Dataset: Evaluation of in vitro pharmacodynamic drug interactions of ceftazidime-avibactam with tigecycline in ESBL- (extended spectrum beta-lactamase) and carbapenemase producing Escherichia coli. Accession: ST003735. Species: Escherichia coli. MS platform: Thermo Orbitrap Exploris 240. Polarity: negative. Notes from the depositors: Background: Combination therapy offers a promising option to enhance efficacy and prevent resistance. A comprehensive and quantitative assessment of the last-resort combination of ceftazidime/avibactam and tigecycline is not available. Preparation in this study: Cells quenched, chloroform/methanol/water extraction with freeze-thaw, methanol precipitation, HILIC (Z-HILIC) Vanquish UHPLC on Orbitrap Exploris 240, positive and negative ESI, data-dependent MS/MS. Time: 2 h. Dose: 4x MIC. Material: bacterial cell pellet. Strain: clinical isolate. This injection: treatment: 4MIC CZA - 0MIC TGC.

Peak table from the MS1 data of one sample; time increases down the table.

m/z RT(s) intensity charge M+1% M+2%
77.0285 587 1.9e5 - - -
194.9060 589 2.3e5 - - -
77.0285 590 3.5e5 - - -
89.0245 590 3.9e5 - - -
155.0019 590 3.2e5 - - -
73.0296 592 3.5e5 - - -
60.0173 592 2.4e6 - - -
136.8633 593 9.0e4 - - -
61.0181 595 2.0e6 - - -
132.8680 595 3.5e5 - - -
146.9661 596 2.3e6 1 0 -
179.0383 597 1.4e5 - - -
127.0014 598 4.9e5 - - -
61.0181 599 2.0e6 - - -
155.0019 599 3.5e5 - - -
146.9660 600 2.1e6 - - -
155.0019 601 3.2e5 - - -
125.0433 602 1.0e5 - - -
284.1365 602 1.0e5 1 12 -
179.0562 602 7.7e4 - - -
89.0245 602 4.0e5 - - -
130.9923 602 1.2e5 - - -
232.9248 603 1.0e5 - - -
132.8680 604 3.6e5 - - -
146.9660 605 1.7e6 - - -
91.0302 605 6.9e4 - - -
73.0295 605 3.9e5 - - -
172.9580 605 2.7e5 - - -
179.0383 605 1.3e5 - - -
474.1732 608 7.3e4 1 20 -
61.0182 609 1.9e6 - - -
127.0014 609 3.7e5 - - -
108.0425 610 5.2e5 - - -
73.0296 612 3.7e5 - - -
61.0181 613 2.0e6 - - -
127.0014 613 3.6e5 - - -
146.9661 613 2.0e6 - - -
193.0202 613 2.5e5 - - -
190.0457 613 1.5e5 - - -
166.0012 613 7.3e4 - - -
108.0425 614 7.5e5 - - -
154.9475 615 6.6e4 - - -
259.1300 615 6.1e4 - - -
179.0383 616 1.2e5 1 10 -
61.0181 617 2.0e6 - - -
156.9910 617 5.9e5 - - -
134.8948 617 2.7e5 - - -
61.0182 618 1.9e6 - - -
136.8633 619 7.7e4 - - -
146.9661 620 1.8e6 - - -
61.0181 620 1.8e6 - - -
89.0245 622 3.7e5 - - -
73.0295 622 3.8e5 - - -
127.0014 623 3.4e5 - - -
106.0412 623 1.4e5 - - -
61.0181 626 2.0e6 - - -
156.9910 627 5.9e5 - - -
134.8948 627 3.1e5 - - -
89.0245 628 3.6e5 - - -
132.8680 629 3.3e5 - - -
73.0296 629 4.0e5 - - -
256.1304 630 1.1e5 1 16 -
156.9910 631 5.6e5 - - -
131.0351 631 3.4e5 1 6 -
170.8334 632 1.1e5 - - -
136.8634 632 8.4e4 - - -
61.0182 634 1.9e6 - - -
89.0245 634 3.7e5 - - -
127.0015 634 2.7e5 - - -
173.0821 635 1.8e5 1 10 -
83.0251 635 3.7e5 - - -
106.0412 635 1.4e5 - - -
61.0181 637 2.0e6 - - -
194.9060 637 5.8e5 - - -
61.0182 639 2.0e6 - - -
156.9910 639 5.9e5 - - -
89.0245 639 3.6e5 - - -
245.1144 640 6.6e4 - - -
194.9060 642 6.6e5 - - -
73.0295 642 4.2e5 - - -
179.0383 642 1.6e5 - - -
61.0182 643 2.0e6 - - -
156.9910 644 5.7e5 - - -
127.0014 644 2.7e5 - - -
61.0182 645 1.9e6 - - -
194.9060 645 6.9e5 - - -
146.9661 646 1.9e6 - - -
73.0296 647 3.9e5 - - -
61.0181 649 2.0e6 - - -
89.0245 649 3.4e5 - - -
106.0412 650 1.0e5 - - -
61.0205 651 5.8e4 - - -
179.0383 652 1.4e5 - - -
146.9661 653 1.9e6 - - -
89.0245 654 3.5e5 - - -
83.0251 654 3.5e5 - - -
61.0181 656 2.0e6 - - -
156.9910 657 5.6e5 - - -
61.0182 657 2.0e6 - - -
146.9661 657 1.9e6 - - -
116.9287 657 6.4e5 - - -
245.1144 659 4.6e5 1 11 -
136.8918 659 3.0e5 - - -
132.8680 659 3.0e5 - - -
179.0383 659 1.6e5 - - -
89.0245 660 3.8e5 - - -
288.1203 660 9.2e4 - - -
156.9910 660 5.6e5 - - -
61.0181 661 2.0e6 - - -
73.0296 661 4.0e5 - - -
136.8634 661 8.7e4 - - -
89.0245 662 3.7e5 - - -
249.0552 662 1.1e5 1 12 -
61.0182 663 2.0e6 - - -
132.8680 663 3.7e5 - - -
131.0351 663 3.0e5 1 7 -
116.9287 664 6.5e5 - - -
73.0295 664 4.1e5 - - -
61.0206 665 5.8e4 - - -
116.9286 667 7.5e5 - - -
83.0251 669 4.3e5 - - -
136.8918 669 3.3e5 - - -
106.0412 669 2.0e5 - - -
89.0245 669 3.7e5 - - -
61.0205 670 5.7e4 - - -
156.9910 670 5.2e5 - - -
61.0181 673 2.0e6 - - -
116.9287 673 7.6e5 - - -
156.9910 673 5.0e5 - - -
89.0245 673 3.7e5 - - -
132.8680 673 3.2e5 - - -
136.8918 677 4.1e5 - - -
344.0329 677 1.3e5 1 12 -
245.1144 677 7.0e4 - - -
346.0563 678 6.2e5 1 12 2
328.0587 678 2.9e5 1 11 5
73.0295 679 3.9e5 - - -
61.0182 680 2.0e6 - - -
73.0296 681 3.9e5 - - -
61.0181 682 2.0e6 - - -
158.9393 682 4.1e5 - - -
61.0182 684 1.9e6 - - -
146.9661 684 1.6e6 - - -
116.9287 684 8.6e5 - - -
91.0302 684 7.8e4 - - -
134.8662 685 1.0e5 - - -
73.0295 685 4.2e5 - - -
127.0014 687 2.0e5 1 4 -
662.1016 689 4.9e5 1 24 6
540.0538 689 1.9e5 1 19 -
136.8918 689 4.7e5 - - -
73.0295 689 4.1e5 - - -
61.0181 690 2.0e6 - - -
155.0019 690 5.3e5 - - -
403.5562 691 3.2e5 1 8 -
237.9530 691 1.1e5 - - -
255.0478 691 6.8e4 - - -
136.8918 692 7.2e5 - - -
146.0460 692 5.0e5 1 6 -
236.0403 692 3.0e5 - - -
173.0446 692 1.3e5 - - -
150.0594 692 1.2e5 - - -
304.9791 692 9.6e4 1 17 -
187.9843 692 8.1e4 - - -
356.1719 692 7.3e4 1 24 -
106.0696 692 6.7e4 - - -
196.9027 692 5.9e4 - - -
233.0658 692 5.7e4 - - -
61.0205 692 5.6e4 - - -
134.8948 692 2.2e6 - - -
195.9059 692 3.7e5 1 10 -
165.0195 692 2.7e5 1 10 -
135.8949 692 2.3e5 1 8 30
133.0522 692 1.7e5 - - -
192.9115 692 1.3e5 - - -
133.0144 692 1.2e5 - - -
132.9003 692 9.4e4 - - -
325.1147 692 8.3e4 - - -
161.9138 692 8.0e4 - - -
250.9879 692 8.0e4 - - -
404.0581 692 7.2e4 - - -
155.0019 693 5.4e5 - - -
73.0295 693 4.1e5 - - -
160.0825 693 2.8e5 - - -
271.0217 693 6.5e4 - - -
61.0206 695 6.1e4 - - -
146.9661 696 1.5e6 - - -
116.9287 697 9.0e5 - - -
83.0251 697 4.0e5 - - -
89.0245 697 3.7e5 - - -
179.0383 697 1.6e5 - - -
60.0172 698 8.0e4 - - -
156.9910 699 4.9e5 - - -
61.0181 699 2.0e6 - - -
116.9286 699 9.0e5 - - -
136.0437 699 5.7e5 - - -
136.8920 699 3.9e5 - - -
221.0214 699 5.9e4 - - -
61.0181 702 1.9e6 - - -
136.0438 702 5.2e5 - - -
73.0295 703 4.2e5 - - -
116.9286 705 8.6e5 - - -
231.0987 705 2.5e5 1 10 -
323.0288 705 1.2e5 1 10 -
61.0206 705 5.9e4 - - -
257.0780 706 6.4e5 1 10 -
168.8364 706 7.4e4 - - -
172.8302 708 5.7e4 - - -
61.0181 708 2.0e6 - - -
179.0383 709 1.6e5 - - -
146.9661 710 1.6e6 - - -
89.0245 710 3.5e5 - - -
188.0566 710 8.3e4 - - -
156.9910 711 4.7e5 - - -
61.0181 711 2.0e6 - - -
145.0507 712 2.0e5 1 6 -
119.9471 712 1.0e5 - - -
172.9581 713 2.8e5 - - -
179.0383 713 1.7e5 - - -
61.0181 713 2.0e6 - - -
89.0245 713 3.7e5 - - -
119.0171 714 2.0e5 - - -
174.0409 714 1.4e5 - - -
117.0194 714 1.5e6 - - -
276.0232 715 9.9e4 - - -
73.0295 716 1.6e6 - - -
146.9661 718 1.6e6 - - -
117.0015 719 1.5e5 - - -
221.0044 719 8.0e4 - - -
279.0098 720 1.6e5 - - -
294.9838 720 1.4e5 - - -
199.0100 720 5.9e4 - - -
61.0181 721 2.2e6 - - -
216.9446 721 1.2e6 1 5 4
99.0088 721 1.2e6 1 4 -
257.0280 721 7.3e5 1 10 -
201.9970 721 7.0e5 1 5 -
217.9448 721 1.5e5 1 16 -
316.9659 721 1.3e5 - - -
300.9918 721 1.3e5 - - -
397.0370 721 8.1e4 - - -
174.9781 721 7.6e4 - - -
332.9398 721 5.7e4 - - -
273.0019 721 2.6e5 1 13 6
199.0225 721 1.3e5 - - -
61.0181 723 2.1e6 - - -
236.9783 723 8.7e4 - - -
146.9661 724 1.7e6 - - -
99.0089 724 2.7e5 - - -
83.0251 725 4.1e5 - - -
106.0412 726 2.1e5 - - -
65.0146 726 2.0e5 - - -
156.9910 726 4.7e5 - - -
146.9661 727 1.5e6 - - -
61.0181 728 2.0e6 - - -
116.9287 728 7.0e5 - - -
60.0173 729 2.3e6 1 3 -
131.0351 730 2.4e5 1 8 -
179.0382 730 1.6e5 - - -
141.0169 731 2.1e6 - - -
61.0181 732 1.9e6 - - -
141.0170 733 2.3e6 - - -
61.0181 733 2.0e6 - - -
158.9393 734 2.8e5 - - -
132.8680 734 2.3e5 - - -
179.0383 734 1.8e5 - - -
60.0197 734 8.0e4 - - -
61.0182 735 1.9e6 - - -
83.0251 735 3.9e5 - - -
146.9661 736 1.3e6 - - -
116.9726 736 8.0e4 - - -
146.9661 737 1.4e6 - - -
141.0170 738 2.2e6 - - -
155.0019 738 5.8e5 - - -
179.0383 738 1.7e5 - - -
89.0245 740 3.5e5 - - -
61.0181 741 1.9e6 - - -
83.0251 741 4.4e5 - - -
106.0412 741 1.9e5 - - -
156.9910 742 4.1e5 - - -
89.0245 742 3.7e5 - - -
141.0170 743 2.1e6 - - -
146.9661 743 1.3e6 - - -
382.5510 744 3.3e5 2 25 -
61.0206 744 7.2e4 - - -
73.0295 744 4.8e5 - - -
273.1205 744 9.2e4 - - -
141.0171 746 2.1e6 - - -
119.0171 746 2.3e5 - - -
136.8634 746 6.4e4 - - -
61.9894 746 5.7e4 - - -
156.9910 747 4.3e5 - - -
233.0780 747 8.3e4 - - -
61.0182 748 2.0e6 - - -
231.0988 751 6.3e4 - - -
141.0170 751 2.1e6 - - -
156.9910 751 4.1e5 - - -
61.0182 754 1.9e6 - - -
146.9661 754 1.0e6 - - -
106.0412 754 2.2e5 - - -
78.9591 755 6.6e4 - - -
96.9697 756 4.1e5 - - -
61.0181 756 1.9e6 - - -
132.8680 757 2.2e5 - - -
156.9911 757 3.9e5 - - -
141.0170 759 2.0e6 - - -
146.9661 760 1.1e6 - - -
106.0411 760 1.7e5 - - -
83.0251 761 4.7e5 - - -
61.0181 763 2.0e6 - - -
565.0476 763 1.5e5 1 16 -
73.0295 766 4.6e5 - - -
426.0226 766 9.8e4 1 13 -
133.0144 767 2.0e5 - - -
89.0245 768 3.7e5 - - -
61.0182 769 1.9e6 - - -
146.9661 769 1.1e6 - - -
73.0296 769 4.4e5 - - -
179.0383 769 1.7e5 - - -
61.0181 770 1.9e6 - - -
156.9910 770 4.2e5 - - -
106.0412 771 2.3e5 - - -
155.0019 772 5.7e5 - - -
73.0295 772 4.4e5 - - -
61.0205 776 5.8e4 - - -
60.0180 778 8.5e4 - - -
119.0171 778 2.4e5 - - -
115.0038 779 6.1e5 1 3 -
71.0139 779 2.0e5 - - -
61.0181 779 2.0e6 - - -
141.0170 780 1.9e6 - - -
155.0018 780 5.8e5 - - -
83.0251 781 4.0e5 - - -
247.0308 781 2.6e5 - - -
61.0182 782 1.9e6 - - -
156.9910 783 4.1e5 - - -
61.0181 787 1.9e6 - - -
179.0382 787 1.6e5 - - -
146.9660 788 1.1e6 - - -
155.0019 788 6.0e5 - - -
639.1086 788 2.9e5 1 27 6
133.0144 788 2.4e5 - - -
89.0245 788 3.7e5 - - -
179.0383 792 1.8e5 - - -
73.0295 793 4.6e5 - - -
61.0181 793 2.0e6 - - -
61.9891 793 1.8e5 - - -
141.0170 794 1.9e6 - - -
156.9910 794 4.0e5 - - -
83.0251 795 4.5e5 - - -
61.0181 796 1.9e6 - - -
155.0019 796 6.2e5 - - -
61.0181 798 1.9e6 - - -
156.9910 799 3.8e5 - - -
61.0182 801 1.9e6 - - -
73.0295 802 4.4e5 - - -
156.9910 802 3.9e5 1 6 -
61.0181 803 1.9e6 - - -
61.0181 804 2.0e6 - - -
172.9580 804 4.2e5 - - -
141.0170 805 1.8e6 - - -
119.0171 805 2.3e5 - - -
531.2421 805 1.1e5 1 25 -
61.0181 807 1.9e6 - - -
73.0295 807 4.4e5 - - -
155.0019 808 6.5e5 - - -
91.0302 808 9.6e4 - - -
89.0245 809 3.7e5 - - -
61.0181 810 2.0e6 - - -
141.0170 811 1.8e6 - - -
165.0195 811 2.6e5 - - -
172.8302 811 6.1e4 - - -
116.9286 811 6.4e5 - - -
73.0295 811 4.8e5 - - -
133.0144 811 4.5e5 - - -
273.8832 811 1.3e5 - - -
170.8334 811 1.1e5 - - -
196.9025 811 5.6e4 - - -
96.9602 812 1.0e6 - - -
272.8833 812 6.2e5 - - -
191.0199 812 1.0e5 - - -
350.8610 812 8.7e4 1 28 17
216.9095 812 6.0e4 - - -
168.8364 813 7.4e4 - - -
61.0206 813 5.8e4 - - -
61.0182 815 1.8e6 - - -
156.9910 816 4.0e5 - - -
73.0296 818 4.5e5 - - -
61.0182 818 1.9e6 - - -
146.9661 818 6.1e5 - - -
83.0251 818 5.3e5 - - -
106.0412 818 3.8e5 - - -
91.0302 818 1.1e5 - - -
141.0170 819 1.8e6 - - -
179.0383 819 1.8e5 - - -
60.0197 819 7.3e4 - - -
61.0182 821 1.9e6 - - -
141.0171 823 1.7e6 - - -
146.9661 823 7.4e5 - - -
106.0412 823 2.7e5 - - -
